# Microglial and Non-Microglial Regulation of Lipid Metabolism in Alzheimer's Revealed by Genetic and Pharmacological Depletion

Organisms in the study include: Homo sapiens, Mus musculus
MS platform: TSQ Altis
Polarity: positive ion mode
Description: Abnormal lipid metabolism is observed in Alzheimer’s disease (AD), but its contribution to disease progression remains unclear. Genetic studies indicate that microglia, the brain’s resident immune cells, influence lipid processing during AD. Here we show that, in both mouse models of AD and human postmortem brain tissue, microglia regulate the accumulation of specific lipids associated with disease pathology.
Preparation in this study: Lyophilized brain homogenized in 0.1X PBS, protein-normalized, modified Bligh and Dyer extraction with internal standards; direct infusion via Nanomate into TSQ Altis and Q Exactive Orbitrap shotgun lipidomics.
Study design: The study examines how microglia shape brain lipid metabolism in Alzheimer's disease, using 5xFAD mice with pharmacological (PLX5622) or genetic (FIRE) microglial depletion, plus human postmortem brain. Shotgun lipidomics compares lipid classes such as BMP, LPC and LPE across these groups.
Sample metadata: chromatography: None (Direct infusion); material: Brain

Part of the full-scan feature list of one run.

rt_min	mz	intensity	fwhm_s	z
5.75	667.3	3.3e5	49	-
5.76	903.5	3.5e5	9	-
5.76	715.8	3.2e5	17	-
5.78	852.5	7.1e5	47	-
5.78	657.3	3.1e5	53	-
5.78	864.9	3.0e5	7	-
5.79	629.2	4.9e5	5	-
5.79	628.5	3.6e5	14	-
5.79	663.7	3.0e5	24	-
5.80	888.5	4.0e5	23	-
5.80	759.1	3.2e5	6	-
5.80	928.0	2.9e5	8	-
5.82	909.4	5.9e5	8	-
5.82	675.4	4.1e5	29	-
5.82	729.5	3.8e5	49	-
5.82	747.0	3.6e5	13	-
5.82	707.5	3.5e5	18	-
5.82	748.9	3.0e5	6	-
5.83	832.3	6.5e5	5	-
5.83	631.3	4.5e5	13	-
5.83	610.4	3.2e5	6	-
5.85	936.3	4.7e5	10	-
5.85	874.5	3.6e5	82	-
5.86	936.8	3.3e5	6	-
5.86	928.4	3.2e5	10	-
5.86	667.5	3.1e5	7	-
5.87	943.3	3.3e5	10	-
5.87	922.7	3.0e5	11	-
5.89	686.6	5.4e5	3	1
5.89	859.5	4.1e5	298	-
5.89	913.6	3.4e5	63	-
5.89	989.7	2.9e5	38	-
5.90	710.6	3.5e5	6	-
5.90	674.0	2.9e5	32	-
5.91	658.2	4.6e5	11	-
5.91	951.6	3.1e5	18	-
5.93	632.4	6.2e5	6	-
5.93	753.8	5.8e5	9	-
5.93	724.6	5.6e5	13	-
5.93	633.3	4.3e5	27	-
5.93	631.6	3.4e5	5	-
5.93	726.3	3.1e5	4	-
5.94	659.5	3.3e5	25	-
5.94	893.7	3.1e5	6	-
5.94	857.1	3.1e5	9	-
5.95	777.7	4.0e5	14	-
5.95	729.1	3.7e5	8	-
5.95	957.5	3.7e5	17	1
5.95	747.3	3.6e5	13	-
5.95	631.0	3.3e5	17	-
5.97	802.7	5.0e5	10	-
5.97	891.3	3.8e5	13	-
5.97	650.4	3.1e5	17	-
5.98	886.4	6.1e5	3	-
5.98	885.6	3.7e5	10	-
5.99	972.6	3.4e5	21	-
5.99	678.5	3.0e5	9	-
6.01	727.6	3.2e5	56	-
6.01	865.6	3.1e5	6	-
6.02	806.4	5.9e5	20	-
6.02	852.2	4.6e5	9	-
6.02	906.4	3.0e5	39	-
6.03	951.4	5.6e5	7	-
6.03	950.5	3.1e5	44	-
6.03	941.4	3.0e5	39	-
6.03	996.9	2.9e5	14	-
6.05	876.3	3.6e5	10	-
6.05	758.0	3.3e5	5	-
6.06	746.5	4.2e5	38	-
6.06	612.0	3.4e5	14	-
6.07	687.6	4.3e5	12	-
6.07	733.0	3.3e5	6	-
6.09	940.5	3.4e5	80	-
6.09	662.7	3.0e5	9	-
6.09	746.0	3.0e5	7	-
6.10	785.9	2.9e5	14	-
6.11	781.3	5.7e5	6	-
6.11	807.3	4.6e5	15	-
6.11	951.6	3.8e5	14	-
6.11	684.7	3.3e5	6	-
6.11	911.5	3.1e5	11	-
6.11	902.0	3.1e5	15	-
6.13	626.5	3.3e5	28	-
6.13	666.2	3.1e5	22	-
6.14	778.3	5.0e5	22	-
6.14	626.1	3.8e5	18	-
6.14	918.0	3.0e5	12	-
6.14	884.4	3.0e5	13	-
6.14	698.1	3.0e5	8	-
6.14	924.4	2.9e5	28	-
6.15	600.9	3.0e5	10	-
6.17	611.0	4.2e5	3	-
6.18	773.9	5.4e5	7	-
6.18	920.5	5.3e5	10	-
6.18	801.1	3.1e5	10	-
6.18	862.0	3.0e5	6	-
6.18	622.7	3.0e5	14	-
6.18	728.2	2.9e5	18	-
6.19	730.7	6.1e5	5	-
6.21	804.8	3.5e5	14	-
6.22	654.6	4.2e5	10	-
6.22	667.6	3.1e5	9	-
6.23	618.4	3.5e5	37	-
6.23	974.6	3.3e5	26	-
6.23	685.1	3.3e5	7	-
6.25	928.8	3.2e5	7	-
6.25	707.6	3.1e5	13	-
6.26	642.4	4.2e5	19	1
6.26	961.6	3.0e5	40	-
6.27	764.5	8.5e5	38	-
6.27	865.4	4.7e5	31	-
6.27	748.4	3.6e5	29	-
6.27	912.5	3.0e5	28	-
6.30	902.4	3.2e5	6	-
6.31	624.3	3.5e5	22	-
6.31	623.4	3.5e5	15	-
6.33	603.4	4.1e5	5	-
6.33	689.5	3.8e5	26	-
6.33	690.6	3.7e5	15	-
6.33	688.6	3.2e5	32	-
6.34	605.2	5.6e5	7	-
6.34	750.7	3.7e5	8	-
6.35	777.4	4.2e5	15	-
6.35	639.5	4.0e5	6	-
6.35	904.5	2.9e5	33	-
6.37	975.2	4.0e5	2	-
6.37	976.7	3.5e5	6	-
6.37	893.5	2.9e5	55	-
6.38	909.1	3.5e5	7	-
6.38	663.4	3.4e5	25	-
6.38	603.7	2.9e5	8	-
6.39	778.0	4.4e5	10	-
6.39	875.4	3.3e5	78	-
6.39	600.8	3.0e5	6	-
6.41	710.1	3.5e5	11	-
6.41	831.1	3.2e5	6	-
6.42	707.5	5.6e5	9	-
6.42	627.3	3.4e5	47	-
6.42	687.3	3.2e5	22	-
6.45	869.4	3.6e5	24	-
6.45	921.6	3.3e5	9	-
6.45	748.2	3.0e5	23	-
6.46	601.2	3.9e5	33	-
6.46	829.5	3.5e5	47	-
6.46	657.5	3.2e5	22	-
6.46	914.4	3.2e5	5	-
6.46	924.4	2.9e5	22	-
6.47	936.6	6.3e5	7	-
6.47	645.4	3.3e5	38	-
6.47	729.4	3.2e5	29	-
6.49	830.5	6.9e5	35	-
6.51	824.3	4.4e5	5	-
6.51	642.7	3.5e5	21	-
6.54	845.1	3.0e5	11	-
6.55	754.5	9.4e5	32	-
6.55	687.6	3.4e5	26	-
6.55	707.6	3.2e5	5	-
6.57	804.0	4.3e5	5	-
6.57	658.9	3.2e5	7	-
6.58	981.9	4.2e5	6	1
6.58	981.4	3.5e5	33	-
6.59	896.2	3.1e5	6	-
6.59	886.8	3.0e5	10	-
6.59	987.7	2.9e5	15	-
6.61	887.4	3.0e5	8	-
6.63	619.0	3.6e5	18	-
6.63	618.1	3.2e5	9	-
6.65	828.1	4.6e5	6	-
6.65	775.9	3.7e5	6	-
6.65	724.8	3.2e5	9	-
6.65	870.6	2.9e5	25	-
6.66	607.3	1.4e6	3	-
6.66	805.1	5.4e5	14	-
6.66	943.8	4.1e5	10	-
6.66	910.5	3.7e5	36	-
6.66	650.2	3.4e5	6	-
6.69	778.0	3.6e5	5	-
6.69	949.3	3.6e5	7	1
6.69	859.7	3.0e5	14	-
6.70	989.6	6.2e5	3	-
6.70	730.2	3.7e5	14	-
6.70	644.8	3.3e5	8	-
6.70	661.3	3.1e5	13	-
6.71	866.7	4.2e5	7	-
6.71	777.4	4.1e5	10	-
6.71	909.5	3.5e5	15	-
6.71	706.8	2.9e5	7	-
6.74	867.2	3.6e5	10	-
6.74	899.2	3.0e5	15	-
6.75	773.1	3.2e5	8	-
6.79	778.5	5.3e5	47	-
6.79	608.1	3.0e5	7	-
6.81	631.1	3.8e5	5	-
6.85	763.3	2.9e5	7	-
6.86	609.2	5.6e5	5	-
6.87	806.7	6.0e5	8	-
6.89	700.2	3.2e5	8	-
6.90	746.9	3.1e5	6	-
6.93	645.5	2.9e5	23	-
6.94	904.2	5.1e5	7	-
